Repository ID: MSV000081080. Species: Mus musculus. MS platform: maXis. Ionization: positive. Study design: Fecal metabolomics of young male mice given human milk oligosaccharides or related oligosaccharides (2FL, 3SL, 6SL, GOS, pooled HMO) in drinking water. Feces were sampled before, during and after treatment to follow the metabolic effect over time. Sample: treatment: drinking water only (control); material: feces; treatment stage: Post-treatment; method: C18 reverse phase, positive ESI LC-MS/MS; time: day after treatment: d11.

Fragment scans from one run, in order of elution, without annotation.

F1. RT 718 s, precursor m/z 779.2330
strong (>30%): 779.2347
medium (5-30%): 760.2136 759.9070 634.4552 467.3365 438.3108 343.2289
weak (<5%): 777.0777 773.5734 738.7975 634.9647 518.8702 467.8510 460.3136 431.2880 400.2947 388.2671 118.0990

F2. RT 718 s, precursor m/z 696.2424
strong (>30%): 696.2434
medium (5-30%): 693.5034 692.9852 667.4683 659.9685 657.3300 639.4711 621.4532 609.5754 550.7451 467.3309 455.3072 446.3040 445.2882 367.9168 323.1772 221.0103 89.0635

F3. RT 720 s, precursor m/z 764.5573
strong (>30%): 764.5532
medium (5-30%): 745.5444 745.2081 744.8727 738.7308 698.7567 679.4928 641.9616 583.9308 496.3379 409.7877 342.2317 331.2277
weak (<5%): 740.5906 729.4986 717.9947 447.3133 404.2570

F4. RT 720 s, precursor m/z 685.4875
strong (>30%): 685.4858
medium (5-30%): 683.4109 682.0023 670.7242 670.4962 624.7799 571.4865 561.0500 551.3597 536.0353 504.8455 488.3445 480.6600 411.9395 396.2467 381.2549 359.2279 127.0442

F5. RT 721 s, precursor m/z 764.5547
strong (>30%): 764.5539
medium (5-30%): 760.2325 758.7806 747.5007 745.5465 745.2064 744.8647 743.8774 741.8239 737.5242 583.4180 505.3619 467.8282 438.8068 438.3105 409.2751 267.1836 99.0865

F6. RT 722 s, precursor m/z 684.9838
strong (>30%): 684.9866 681.4714
medium (5-30%): 683.4583 681.9787 680.4739 679.9554 648.7269 489.3323 465.2900 429.2740 411.2776 395.2617 349.8995 344.2255 334.8698 234.1833 194.1319 165.1061

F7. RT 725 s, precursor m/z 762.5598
strong (>30%): 760.5456 760.2120 759.5415 744.5452 621.4406 525.3695 496.8547 496.3436 467.3202 447.3069 438.2994 409.2797 380.2617 313.2076 186.1286 175.1369 157.1278 157.1106

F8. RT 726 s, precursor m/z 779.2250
strong (>30%): 779.2244
weak (<5%): 765.2123 765.0306 721.4945 679.4902 621.4258 583.4148 554.3934 547.3771 518.3724 467.3161 447.3087 435.3303 433.2893 402.7680 344.7322 342.2231 117.0952

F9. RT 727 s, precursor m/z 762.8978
strong (>30%): 760.2122 737.5283 583.9092 563.3906 525.3641 505.3564 496.3420 447.3037 439.3005 438.8073 438.3027 409.2782 389.2647 380.7531 351.2420 322.2098 247.8347 175.1373

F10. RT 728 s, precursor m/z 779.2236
strong (>30%): 779.2241
medium (5-30%): 431.2832 373.2502
weak (<5%): 744.0110 670.9568 583.4421 518.8630 496.3418 491.3260 489.8565 489.3353 487.3418 460.8267 429.2857 409.7814 344.2258 186.1299 159.1060

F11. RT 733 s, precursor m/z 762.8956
strong (>30%): 737.5163 679.4705 621.4370 583.4129 563.3872 554.8959 525.8715 496.8467 496.3391 495.3386 468.3205 438.3014 409.2795 389.2600 380.2545 351.2327 215.1492 175.1370

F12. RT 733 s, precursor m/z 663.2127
strong (>30%): 663.2137
medium (5-30%): 660.4791 659.9581 659.5394 642.9376 612.9234 562.8851 554.3746 547.6995 540.3714 532.8761 525.3630 482.3293 473.6541 418.2896 394.2581 261.1355 197.1188

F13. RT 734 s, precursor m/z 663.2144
strong (>30%): 663.2173
medium (5-30%): 661.4708 660.2151 659.9597 637.4340 633.7302 606.4210 518.3538 507.3387 504.3408 496.1504 422.2887 418.2337 402.2690 255.0670 194.1247 180.1140 164.0081

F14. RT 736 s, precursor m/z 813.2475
strong (>30%): 813.2488 765.2241 764.8860 764.5447 764.2097
medium (5-30%): 776.5375 765.5400 764.7448 749.3250 525.3644 482.3244 467.3081 438.7961 438.2981 373.2465 351.2274 247.8429 235.1712

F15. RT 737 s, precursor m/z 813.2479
strong (>30%): 813.2488 764.8814 764.5406
medium (5-30%): 811.5624 803.6486 786.6566 765.5486 765.2191 764.2095 699.7108 641.4578 627.4391 562.7740 453.8131 389.2534 366.2434 233.1841 186.1280

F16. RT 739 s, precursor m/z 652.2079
strong (>30%): 652.2095
medium (5-30%): 648.9468 555.3741 554.9057 526.8624 522.6727 519.0975 496.3292 488.3330 483.8230 380.7570 281.0191 254.1439 233.0865 221.0067 208.1398 163.0009 158.9728

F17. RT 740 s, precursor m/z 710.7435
strong (>30%): 710.7413
medium (5-30%): 697.8016 696.2458 695.4888 640.4517 621.4171 598.4069 541.8616 474.9924 474.2984 459.9822 397.2514 359.2231 335.2296 230.1367 203.0744 158.9637 151.0920

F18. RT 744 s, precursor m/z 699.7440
strong (>30%): 699.7379
medium (5-30%): 692.8505 685.4919 663.2013 662.9658 657.9489 613.4221 570.2839 561.0578 554.8950 533.3776 437.2918 395.2741 368.9119 363.9079 351.2287 294.9556 90.9815

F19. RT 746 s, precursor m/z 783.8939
strong (>30%): 783.8959
medium (5-30%): 782.3758 782.3057 782.1534 780.2253 764.5486 759.7107 728.5198 700.0536 699.7328 612.9221 525.3707 466.3328 438.3018 291.2255 186.1261 157.1089 117.0995

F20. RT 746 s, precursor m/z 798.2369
strong (>30%): 798.2382
medium (5-30%): 774.9593 681.8377 641.4454 547.3797 518.3496 489.8398 467.8194 467.3269 460.8156 451.3186 438.3254 433.3019 431.2942 342.2226 223.8161 117.0941 87.0460

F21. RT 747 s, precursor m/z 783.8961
strong (>30%): 783.8961
medium (5-30%): 764.2004 733.0768 679.4975 662.4692 621.4313 612.4212 583.4186 563.3896 525.3708 505.3510 496.8516 496.3401 439.3034 409.7795 389.2538 371.7527 351.2286

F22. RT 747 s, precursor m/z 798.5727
strong (>30%): 798.5700
medium (5-30%): 769.0099 679.4952 640.4788 634.9547 621.4412 575.4128 555.3899 518.3520 496.8595 490.3310 489.8205 489.3416 467.3310 409.7727 305.8743 230.0590 178.1264

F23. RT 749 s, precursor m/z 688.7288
strong (>30%): 688.7310
medium (5-30%): 685.4708 683.4268 610.8099 609.4252 592.4178 569.3915 503.3336 490.8417 489.3366 453.3183 446.2899 431.9223 424.7758 397.9265 377.2672 368.2591 177.1203

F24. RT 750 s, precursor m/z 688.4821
strong (>30%): 688.4836 599.9124 323.2016
medium (5-30%): 685.2387 684.8464 671.9749 664.4663 584.3986 511.3604 484.0213 425.2827 410.2787 396.7694 395.2740 381.2355 359.2280 158.9684 99.0856

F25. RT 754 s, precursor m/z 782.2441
strong (>30%): 779.2200 678.4636 621.4367 613.4342 583.4017 525.8643 525.3638 524.3446 505.3395 496.8454 467.3166 438.7967 409.2836 380.2518 373.2352 351.2335 342.2231 244.1693

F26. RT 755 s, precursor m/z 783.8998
strong (>30%): 783.8998
medium (5-30%): 467.3260
weak (<5%): 621.4479 583.9090 554.3890 525.3665 496.8459 496.3524 467.8289 445.2859 438.8080 438.2991 409.2836 380.2574 371.2499 313.2154 186.1329 117.0963

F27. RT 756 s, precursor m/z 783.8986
strong (>30%): 783.8985
weak (<5%): 737.5308 621.4408 583.8989 583.4418 583.4273 554.8897 525.3680 506.3575 505.3550 497.3836 496.4220 496.3489 409.2843 400.2764 380.2638 352.2328 342.7276

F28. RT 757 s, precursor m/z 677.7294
strong (>30%): 677.7281
medium (5-30%): 674.9843 606.4238 604.4367 570.0531 538.2755 533.3793 496.3644 474.6523 446.8166 439.2900 438.8181 432.2945 427.1668 396.9371 323.8857 197.1701 81.0364

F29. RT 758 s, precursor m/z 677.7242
strong (>30%): 677.7276
medium (5-30%): 675.4797 571.7522 562.4072 554.3993 490.8203 438.3137 435.9483 416.2887 409.1363 406.2543 396.7500 373.2501 350.8304 327.2313 319.2222 157.0766 90.9828

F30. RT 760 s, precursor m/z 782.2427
strong (>30%): 737.5471 728.5192 612.4238 567.9595 525.3646 496.3492 467.8207 467.3261 447.3045 439.2940 438.3022 409.7862 400.7761 389.2558 380.2582 373.2448 351.7489 273.1894

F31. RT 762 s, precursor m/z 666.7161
strong (>30%): 666.7138
medium (5-30%): 628.3553 526.8543 518.3918 518.3602 497.3366 429.2047 389.2257 373.2461 352.2287 312.9654 263.1923 232.9897 226.9599 221.0129 193.0482 158.9697 117.1034

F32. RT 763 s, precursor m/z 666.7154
strong (>30%): 666.7175 511.3499
medium (5-30%): 663.7472 663.4451 531.3799 504.3343 467.3665 460.3491 458.3125 453.8039 439.2853 410.2977 380.7610 352.2194 325.1407 323.1900 164.9637 145.0328

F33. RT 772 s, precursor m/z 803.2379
strong (>30%): 803.2390
medium (5-30%): 784.5652 784.2368 783.8896 773.0424 747.5378 738.5099 661.4695 554.8860 554.3696 497.8413 496.8398 484.2777 438.2940 384.7980 302.2370 302.2093 247.8449

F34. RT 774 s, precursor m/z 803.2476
strong (>30%): 803.2403
medium (5-30%): 768.1438 737.5342 691.9919 641.9681 584.4043 554.3722 496.8392 495.3439 466.3150 409.7617 409.2820 342.2258 331.2296 244.1759 228.8181 226.9624 163.0012

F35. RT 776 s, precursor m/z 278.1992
strong (>30%): 278.2019 234.1440 233.1371 219.1179 218.1151 205.1063 204.0999 192.0967 191.0916 179.0900 178.0835 129.0718 117.0725 105.0728 91.0551
medium (5-30%): 203.0906 190.0843 155.0908

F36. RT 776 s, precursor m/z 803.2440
strong (>30%): 803.2479
medium (5-30%): 738.3126 737.5133 728.5195 725.8231 634.4406 612.9464 583.9372 555.9100 554.4251 525.8539 514.5480 438.3136 409.7674 380.2502 351.2397 229.1613 158.9698

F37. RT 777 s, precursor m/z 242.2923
strong (>30%): 242.2913 142.1634
medium (5-30%): 226.1020 186.2291 185.2177 184.2099 177.1064 175.0935 174.8805 143.1641 131.1719 130.1611 128.9659 128.1499 116.9746 116.9595 114.9622 100.1156

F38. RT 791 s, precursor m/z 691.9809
strong (>30%): 691.9825 679.4626 548.3678 151.0942
medium (5-30%): 655.4592 577.9305 547.8698 531.3931 479.9904 470.3138 467.3220 459.9856 449.9657 430.9583 409.7774 371.9172 273.1200 164.9327

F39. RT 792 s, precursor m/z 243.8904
strong (>30%): 242.2918 186.2264 184.2134 143.1646 142.1629
medium (5-30%): 228.8472 226.2295 210.8908 192.8735 187.2275 185.2158 173.1252 149.0096 133.9752 128.1492 126.9749 124.0855 100.1165

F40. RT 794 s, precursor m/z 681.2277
strong (>30%): 681.2272 439.2780
medium (5-30%): 678.0002 671.4833 663.6555 555.3922 488.3379 474.3249 455.3047 455.2707 417.2696 415.9590 373.2575 343.2284 243.0893 192.0303 186.1313 157.1284

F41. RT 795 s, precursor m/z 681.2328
strong (>30%): 681.2239
medium (5-30%): 679.1344 649.4491 620.3974 526.3841 482.8228 482.3336 474.1691 455.9837 455.3087 417.3021 393.2522 377.2472 342.2257 325.9050 255.1689 241.0590 195.1310

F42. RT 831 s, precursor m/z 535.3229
strong (>30%): 535.3220
medium (5-30%): 533.3217 532.3420 501.2621 469.2203 453.9482 450.2131 447.0701 401.3119 353.0008 350.2460 313.9385 301.2073 270.2327 254.9297 207.0227 184.9778 158.9608
